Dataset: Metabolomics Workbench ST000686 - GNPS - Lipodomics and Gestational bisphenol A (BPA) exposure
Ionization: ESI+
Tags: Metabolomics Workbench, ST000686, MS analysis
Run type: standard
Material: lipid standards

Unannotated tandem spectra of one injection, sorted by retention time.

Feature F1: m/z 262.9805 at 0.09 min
101.009   20%; 101.951   7%; 104.992   60%; 118.939   6%; 128.953   8%; 139.040   7%
143.052   17%; 161.063   20%; 178.959   8%; 180.982   12%; 198.989   6%; 203.109   15%
220.971   4%; 262.979   100%

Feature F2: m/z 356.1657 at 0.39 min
138.027   3%; 155.054   6%; 167.053   9%; 195.072   2%; 210.059   1%; 212.101   4%
224.100   10%; 227.084   2%; 239.087   2%; 267.106   3%; 284.133   2%; 296.132   11%
338.340   1%; 356.164   100%

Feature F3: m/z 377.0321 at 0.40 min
124.939   5%; 156.962   5%; 213.026   100%; 295.028   47%; 377.031   26%

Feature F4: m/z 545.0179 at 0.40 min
135.002   55%; 186.995   12%; 217.005   5%; 217.082   5%; 268.999   15%; 299.008   100%
320.926   4%; 381.010   10%; 381.086   5%; 463.014   39%; 545.016   60%

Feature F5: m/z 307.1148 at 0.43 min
164.919   1%; 164.960   1%; 167.101   1%; 213.054   1%; 225.108   8%; 225.124   1%
233.119   2%; 246.966   1%; 247.090   4%; 247.140   3%; 261.102   3%; 263.135   2%
266.132   1%; 307.114   100%

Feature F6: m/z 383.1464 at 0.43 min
239.086   4%; 301.139   100%; 323.115   4%; 383.148   49%

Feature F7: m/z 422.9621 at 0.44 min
64.977   3%; 104.991   29%; 128.951   3%; 186.995   61%; 258.958   16%; 259.128   3%
340.971   11%; 422.964   100%

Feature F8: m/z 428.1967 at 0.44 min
62.994   3%; 167.053   7%; 210.061   2%; 224.099   8%; 239.086   5%; 262.982   19%
263.985   31%; 296.134   13%; 311.291   4%; 344.988   12%; 345.986   37%; 346.990   6%
368.162   15%; 428.195   100%

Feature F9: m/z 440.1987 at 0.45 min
114.091   3%; 128.951   3%; 167.052   1%; 239.090   6%; 251.085   10%; 296.133   19%
311.106   2%; 323.116   5%; 356.170   5%; 368.162   8%; 380.162   6%; 411.170   4%
440.196   100%

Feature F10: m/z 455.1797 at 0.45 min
181.094   6%; 204.916   3%; 209.078   7%; 224.097   6%; 247.035   5%; 253.126   7%
334.945   14%; 352.951   6%; 368.919   9%; 371.164   15%; 383.150   4%; 394.948   7%
395.009   16%; 455.182   100%

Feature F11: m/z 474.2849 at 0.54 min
88.076   11%; 88.113   100%; 474.284   98%

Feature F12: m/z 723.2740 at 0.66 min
337.104   40%; 409.160   100%; 723.279   19%

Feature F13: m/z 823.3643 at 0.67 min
409.162   32%; 437.194   100%; 823.364   25%

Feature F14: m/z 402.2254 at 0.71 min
88.076   7%; 88.113   100%; 283.262   5%; 402.226   15%

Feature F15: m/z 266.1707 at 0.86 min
98.980   1%; 115.077   1%; 121.031   1%; 128.949   1%; 149.023   13%; 150.026   17%
164.954   2%; 164.999   2%; 181.008   1%; 182.967   1%; 206.086   1%; 231.125   1%
249.179   1%; 266.171   100%

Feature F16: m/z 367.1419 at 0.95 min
88.112   19%; 89.117   8%; 163.075   3%; 280.097   1%; 367.141   100%

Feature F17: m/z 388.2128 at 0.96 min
59.065   4%; 111.043   2%; 129.054   29%; 133.084   4%; 147.064   25%; 163.073   12%
241.180   10%; 259.187   22%; 328.081   23%; 328.211   6%; 355.063   3%; 371.226   21%
371.315   43%; 388.212   100%

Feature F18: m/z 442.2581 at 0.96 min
83.085   10%; 100.111   84%; 442.258   100%

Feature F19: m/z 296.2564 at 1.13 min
88.077   2%; 121.028   3%; 149.022   47%; 161.084   2%; 166.005   2%; 184.018   3%
205.084   5%; 279.162   12%; 296.256   100%

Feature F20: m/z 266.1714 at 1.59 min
59.049   1%; 107.965   2%; 121.029   2%; 149.022   18%; 150.026   19%; 165.006   1%
182.967   2%; 192.960   2%; 206.089   2%; 206.121   2%; 223.096   2%; 248.147   1%
249.130   2%; 266.171   100%

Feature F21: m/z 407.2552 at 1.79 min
57.074   8%; 98.986   18%; 123.117   10%; 149.025   13%; 155.009   100%; 253.251   43%
259.073   7%; 286.940   10%; 286.975   9%; 301.144   9%; 346.901   8%; 346.935   9%
362.947   7%; 389.224   11%

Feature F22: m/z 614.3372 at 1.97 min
104.107   15%; 327.286   5%; 451.218   28%; 473.263   42%; 532.336   100%; 554.320   12%
614.336   63%

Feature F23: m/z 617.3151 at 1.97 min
104.106   5%; 473.263   36%; 532.336   100%; 617.313   77%

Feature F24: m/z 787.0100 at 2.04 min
473.263   23%; 532.336   100%; 533.339   14%; 787.008   15%

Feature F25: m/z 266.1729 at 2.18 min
101.062   2%; 121.031   6%; 122.027   1%; 123.047   3%; 149.023   19%; 150.026   33%
164.953   2%; 231.167   3%; 248.152   1%; 266.171   100%

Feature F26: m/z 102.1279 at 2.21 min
57.072   3%; 58.068   6%; 60.047   55%; 60.083   32%; 102.129   100%

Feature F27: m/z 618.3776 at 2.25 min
88.113   21%; 455.367   1%; 457.278   3%; 474.268   3%; 523.914   1%; 533.341   12%
558.786   1%; 618.379   100%

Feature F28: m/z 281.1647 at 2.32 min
123.034   6%; 149.022   51%; 150.025   89%; 151.027   100%; 206.089   8%; 207.091   11%
281.165   19%

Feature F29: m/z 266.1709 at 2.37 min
99.044   1%; 121.028   2%; 149.022   19%; 150.026   23%; 164.954   2%; 165.005   2%
192.958   2%; 206.090   3%; 231.159   2%; 249.113   2%; 249.184   2%; 266.172   100%

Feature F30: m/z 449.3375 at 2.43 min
59.063   100%; 449.334   61%

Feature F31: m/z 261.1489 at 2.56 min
98.975   100%; 99.979   22%; 116.986   5%; 140.001   31%; 140.961   8%; 141.004   25%
158.995   12%; 159.032   21%; 159.998   7%; 160.035   24%; 177.043   8%; 178.045   7%
201.027   6%; 201.062   12%

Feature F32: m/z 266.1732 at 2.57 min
88.114   2%; 121.027   2%; 122.031   3%; 149.022   28%; 150.026   36%; 165.003   2%
206.088   3%; 224.099   3%; 231.122   2%; 249.175   2%; 266.171   100%

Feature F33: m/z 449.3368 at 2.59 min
59.062   100%; 388.937   4%; 389.236   7%; 391.371   4%; 449.333   84%

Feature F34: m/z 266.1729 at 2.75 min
57.072   2%; 122.030   2%; 149.022   21%; 150.026   27%; 165.030   2%; 206.088   1%
248.159   2%; 249.136   2%; 249.170   5%; 266.172   100%

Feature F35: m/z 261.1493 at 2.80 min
98.975   100%; 99.979   32%; 140.000   20%; 141.003   19%; 158.010   8%; 158.994   12%
159.032   25%; 159.998   17%; 160.035   27%; 177.043   8%; 200.059   7%; 201.022   6%
201.062   20%; 220.095   8%

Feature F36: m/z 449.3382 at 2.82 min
59.062   100%; 449.335   88%

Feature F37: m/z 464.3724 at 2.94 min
74.097   100%; 88.112   7%; 171.137   24%; 343.024   4%; 404.856   6%; 423.312   6%
464.367   70%

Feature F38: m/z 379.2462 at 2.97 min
100.112   6%; 154.931   3%; 214.953   19%; 232.074   4%; 232.964   5%; 250.084   5%
256.999   4%; 258.962   7%; 275.010   3%; 276.971   3%; 319.001   5%; 335.252   9%
362.214   3%; 379.244   100%

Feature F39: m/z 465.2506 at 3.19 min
74.098   5%; 213.003   6%; 301.140   7%; 375.219   4%; 391.212   16%; 405.230   14%
409.223   3%; 417.207   2%; 430.260   1%; 448.283   4%; 465.251   100%

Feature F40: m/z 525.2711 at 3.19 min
213.005   7%; 391.211   21%; 409.222   5%; 465.249   100%; 525.271   38%

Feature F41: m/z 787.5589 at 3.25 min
309.209   15%; 327.219   10%; 383.247   11%; 401.257   9%; 443.267   100%; 635.491   12%
653.500   11%; 695.512   10%; 727.538   35%; 787.559   90%

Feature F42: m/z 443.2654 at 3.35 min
131.004   5%; 296.961   7%; 309.209   100%; 323.224   17%; 327.219   44%; 328.295   9%
339.000   7%; 341.234   11%; 345.235   7%; 357.013   8%; 382.894   5%; 383.245   23%

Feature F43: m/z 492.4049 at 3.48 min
102.128   100%; 149.021   8%; 251.044   12%; 307.110   19%; 323.104   7%; 363.172   43%
419.235   38%; 433.268   13%; 436.234   5%; 475.297   55%; 492.404   19%

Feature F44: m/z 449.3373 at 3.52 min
59.062   84%; 431.092   3%; 449.336   100%

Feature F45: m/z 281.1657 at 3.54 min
121.029   4%; 122.032   4%; 149.023   56%; 150.026   85%; 151.028   100%; 206.088   7%
207.091   14%; 281.166   10%

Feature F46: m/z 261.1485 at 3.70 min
98.975   100%; 99.976   14%; 116.992   9%; 117.989   5%; 140.002   37%; 141.003   5%
141.031   8%; 159.029   20%; 159.044   8%; 160.036   35%; 177.043   11%; 178.050   4%
200.027   7%; 201.062   14%

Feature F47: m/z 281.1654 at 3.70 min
122.030   5%; 149.022   62%; 150.026   75%; 151.027   100%; 206.089   9%; 207.089   9%
281.163   8%

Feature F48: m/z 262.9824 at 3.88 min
82.999   7%; 101.008   23%; 104.992   60%; 143.021   12%; 143.054   31%; 161.066   14%
162.006   7%; 180.978   13%; 203.034   8%; 203.074   12%; 203.112   32%; 204.938   7%
227.162   14%; 262.982   100%

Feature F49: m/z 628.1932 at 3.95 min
223.063   26%; 266.998   17%; 281.051   17%; 285.010   6%; 297.080   10%; 299.060   4%
341.017   15%; 355.069   91%; 371.101   100%; 429.088   14%; 445.119   28%; 593.156   6%
611.169   4%; 628.194   50%

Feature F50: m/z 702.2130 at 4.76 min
223.062   17%; 266.998   10%; 281.050   17%; 297.081   11%; 299.060   4%; 315.091   4%
341.017   25%; 355.069   71%; 359.027   8%; 371.100   65%; 429.087   46%; 445.119   49%
667.174   12%; 702.212   100%

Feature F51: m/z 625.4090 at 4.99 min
105.070   17%; 519.328   1%; 607.400   1%; 625.407   100%

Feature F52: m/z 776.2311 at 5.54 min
223.063   8%; 266.997   6%; 281.051   17%; 297.081   8%; 299.060   5%; 341.016   15%
355.068   47%; 371.099   52%; 429.087   23%; 445.118   25%; 503.105   18%; 519.137   6%
741.193   17%; 776.230   100%

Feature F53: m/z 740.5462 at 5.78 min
88.112   17%; 146.981   4%; 535.529   4%; 551.505   15%; 556.505   13%; 557.508   100%
680.493   5%; 680.516   4%; 681.500   81%; 722.691   5%; 723.511   5%

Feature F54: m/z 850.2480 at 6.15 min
223.062   4%; 266.997   3%; 281.050   8%; 297.081   4%; 341.017   9%; 355.069   42%
371.101   33%; 429.088   17%; 445.118   21%; 503.105   5%; 519.138   4%; 577.125   3%
815.211   15%; 850.250   100%

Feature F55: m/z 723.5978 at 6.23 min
510.520   2%; 516.513   1%; 540.532   15%; 664.524   31%; 723.598   100%

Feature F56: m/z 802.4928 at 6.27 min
223.970   5%; 445.202   11%; 463.211   8%; 532.234   27%; 579.534   5%; 715.457   50%
772.509   4%; 775.536   3%; 799.915   2%; 802.494   100%

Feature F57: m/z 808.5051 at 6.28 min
184.072   5%; 451.214   3%; 721.472   49%; 808.506   100%

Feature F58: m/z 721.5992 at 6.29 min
184.073   21%; 185.076   13%; 186.078   15%; 187.080   4%; 721.602   100%

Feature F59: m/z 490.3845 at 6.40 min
55.059   5%; 100.114   100%; 355.220   17%; 430.092   9%; 473.366   8%

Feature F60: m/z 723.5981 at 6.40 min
510.523   2%; 516.514   1%; 534.523   1%; 540.532   14%; 664.525   31%; 723.598   100%

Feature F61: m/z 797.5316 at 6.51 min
556.505   12%; 581.540   6%; 680.497   27%; 739.571   68%; 797.528   100%

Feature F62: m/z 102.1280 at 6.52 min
58.067   5%; 60.047   50%; 60.084   35%; 74.098   3%; 102.129   100%

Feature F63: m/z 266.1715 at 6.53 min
121.025   9%; 149.022   99%; 150.025   98%; 156.104   4%; 206.090   14%; 231.163   7%
266.171   100%

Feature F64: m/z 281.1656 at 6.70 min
149.023   69%; 150.026   79%; 151.028   100%; 206.088   4%; 207.092   13%; 281.166   17%

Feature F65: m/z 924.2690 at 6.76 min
223.062   2%; 266.997   2%; 281.050   5%; 341.017   8%; 355.069   29%; 359.027   2%
371.100   29%; 429.088   23%; 445.119   17%; 503.107   3%; 519.139   4%; 651.137   2%
889.228   14%; 924.269   100%

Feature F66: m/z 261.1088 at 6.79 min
98.976   57%; 99.979   10%; 140.002   19%; 141.003   12%; 141.041   5%; 158.011   4%
158.996   8%; 159.031   17%; 159.999   11%; 160.037   14%; 177.042   5%; 201.062   11%
218.982   5%; 261.109   100%

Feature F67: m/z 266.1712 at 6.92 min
65.040   5%; 122.031   5%; 149.023   79%; 150.026   99%; 182.963   6%; 206.087   8%
266.170   100%

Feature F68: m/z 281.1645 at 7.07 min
65.041   6%; 121.028   5%; 122.033   6%; 123.034   4%; 149.023   66%; 150.027   80%
151.028   100%; 206.088   5%; 207.092   7%

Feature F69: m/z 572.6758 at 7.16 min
181.110   9%; 355.286   24%; 383.312   26%; 411.347   4%; 511.526   27%; 511.560   5%
541.535   36%; 559.546   100%; 559.572   10%

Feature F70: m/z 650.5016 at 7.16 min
334.242   22%; 352.254   14%; 370.263   1%; 394.261   3%; 542.463   1%; 572.472   3%
590.483   1%; 632.486   1%; 648.405   1%; 650.501   100%

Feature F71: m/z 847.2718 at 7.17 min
264.268   2%; 547.497   1%; 562.499   4%; 563.000   1%; 571.507   34%; 572.008   15%
847.270   100%

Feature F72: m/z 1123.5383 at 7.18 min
571.508   10%; 572.007   8%; 847.271   31%; 847.770   100%; 848.274   36%; 1123.534   65%

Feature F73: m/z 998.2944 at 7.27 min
264.267   2%; 281.050   5%; 297.082   2%; 341.017   6%; 355.070   23%; 359.028   2%
371.101   23%; 429.088   16%; 445.120   16%; 503.106   9%; 519.138   3%; 938.356   2%
963.250   12%; 998.288   100%

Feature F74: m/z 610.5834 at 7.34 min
59.062   8%; 195.064   1%; 255.228   2%; 264.268   2%; 283.263   10%; 449.191   1%
534.518   3%; 610.578   100%

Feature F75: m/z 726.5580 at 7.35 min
148.034   4%; 413.264   3%; 579.533   48%; 580.535   3%; 585.544   4%; 683.519   10%
726.559   100%

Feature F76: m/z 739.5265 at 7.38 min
543.179   6%; 556.502   15%; 568.209   5%; 579.534   54%; 580.537   11%; 586.220   25%
587.227   2%; 599.208   3%; 604.229   2%; 629.260   6%; 680.498   20%; 715.454   7%
737.138   3%; 739.525   100%

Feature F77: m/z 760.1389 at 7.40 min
184.073   16%; 445.199   12%; 463.213   12%; 492.346   35%; 579.532   100%; 603.898   21%
625.424   12%; 628.268   18%; 671.309   15%; 715.452   20%; 717.469   8%; 739.026   12%
758.105   7%; 758.497   16%

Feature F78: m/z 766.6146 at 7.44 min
184.073   11%; 185.076   6%; 186.077   7%; 187.080   2%; 579.529   1%; 580.536   1%
581.539   6%; 748.548   1%; 749.494   1%; 763.603   1%; 764.129   1%; 764.157   1%
766.612   100%

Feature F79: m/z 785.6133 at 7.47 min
146.981   17%; 579.533   4%; 580.537   26%; 601.515   10%; 602.519   58%; 725.508   10%
726.512   100%; 783.054   5%

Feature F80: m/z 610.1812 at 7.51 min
221.082   9%; 266.997   9%; 281.049   9%; 355.068   58%; 400.982   6%; 415.035   5%
577.129   3%; 610.182   100%

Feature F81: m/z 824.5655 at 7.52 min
451.219   10%; 473.264   12%; 492.345   4%; 532.338   46%; 554.317   6%; 593.287   5%
601.518   3%; 725.518   2%; 764.513   9%; 766.528   2%; 784.583   10%; 785.582   8%
787.603   2%; 824.571   100%

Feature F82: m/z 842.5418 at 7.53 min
601.515   7%; 725.509   12%; 784.581   57%; 842.540   100%

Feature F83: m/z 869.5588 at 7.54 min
601.515   6%; 725.507   13%; 784.581   72%; 869.558   100%

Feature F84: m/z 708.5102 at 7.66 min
439.205   3%; 495.266   15%; 551.327   23%; 607.388   34%; 649.541   3%; 663.451   52%
708.508   100%

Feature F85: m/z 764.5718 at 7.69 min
102.127   36%; 184.072   97%; 185.075   29%; 186.077   11%; 579.533   100%; 663.452   8%

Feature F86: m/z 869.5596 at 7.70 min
579.532   3%; 601.516   5%; 725.507   11%; 784.580   69%; 869.558   100%

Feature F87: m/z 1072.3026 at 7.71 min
281.048   4%; 341.016   5%; 355.069   16%; 371.100   12%; 415.035   2%; 429.089   11%
445.114   9%; 503.101   2%; 725.493   4%; 784.588   6%; 1037.265   11%; 1042.482   4%
1042.883   4%; 1072.304   100%

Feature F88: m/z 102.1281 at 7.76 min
58.067   8%; 60.047   52%; 60.083   35%; 74.098   4%; 102.129   100%

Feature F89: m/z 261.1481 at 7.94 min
71.953   6%; 98.974   100%; 99.978   21%; 140.001   32%; 141.003   38%; 141.068   11%
158.997   14%; 159.033   37%; 159.998   7%; 160.036   40%; 200.061   15%; 201.028   11%
201.070   11%; 243.166   12%

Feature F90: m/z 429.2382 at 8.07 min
59.060   2%; 88.112   2%; 88.118   3%; 89.119   4%; 269.095   3%; 327.011   4%
371.158   6%; 381.431   4%; 429.235   100%

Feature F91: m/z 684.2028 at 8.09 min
207.031   2%; 221.083   5%; 225.043   1%; 266.997   2%; 281.050   3%; 295.101   2%
341.017   16%; 355.069   12%; 359.027   5%; 400.983   2%; 429.087   31%; 684.200   100%
